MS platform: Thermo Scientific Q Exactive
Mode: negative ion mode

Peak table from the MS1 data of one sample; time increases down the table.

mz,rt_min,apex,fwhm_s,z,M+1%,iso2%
452.900,14.11,6.5e5,10,-,-,-
490.856,14.11,5.8e5,10,-,-,-
506.887,14.11,5.5e5,10,-,-,-
212.957,14.11,4.8e5,16,-,-,-
548.898,14.11,4.4e5,10,-,-,-
550.877,14.11,4.2e5,10,-,-,-
252.039,14.11,3.9e5,12,-,-,-
354.925,14.11,3.6e5,13,-,-,-
256.947,14.11,3.5e5,16,-,-,-
588.833,14.11,3.2e5,11,-,-,-
858.054,14.11,3.0e5,10,-,-,-
798.032,14.11,2.7e5,11,-,-,-
686.810,14.11,2.5e5,10,-,-,-
413.977,14.11,2.5e5,8,-,-,-
648.853,14.11,2.3e5,10,-,-,-
143.970,14.11,2.1e5,16,-,-,-
281.978,14.11,2.1e5,16,-,-,-
454.899,14.11,2.0e5,10,-,-,-
700.056,14.11,2.0e5,12,-,-,-
508.885,14.11,1.9e5,8,-,-,-
159.965,14.11,1.8e5,15,-,-,-
365.939,14.11,1.7e5,13,-,-,-
180.037,14.11,1.7e5,12,-,-,-
172.001,14.11,1.6e5,16,-,-,-
442.009,14.11,1.6e5,13,-,-,-
492.835,14.11,1.6e5,10,-,-,-
334.838,14.11,1.3e5,20,-,-,-
552.875,14.11,1.3e5,10,-,-,-
167.082,14.11,1.3e5,6,-,-,-
675.986,14.11,1.2e5,8,-,-,-
297.060,14.11,1.1e5,10,-,-,-
590.812,14.11,1.1e5,6,-,-,-
448.846,14.11,1.1e5,12,-,-,-
479.966,14.11,1.1e5,6,-,-,-
238.958,14.11,1.0e5,11,-,-,-
542.009,14.11,9.9e4,8,-,-,-
650.853,14.11,9.8e4,6,-,-,-
221.030,14.13,5.7e5,10,-,-,-
375.038,14.13,5.3e5,8,-,-,-
376.022,14.13,4.5e5,12,-,-,-
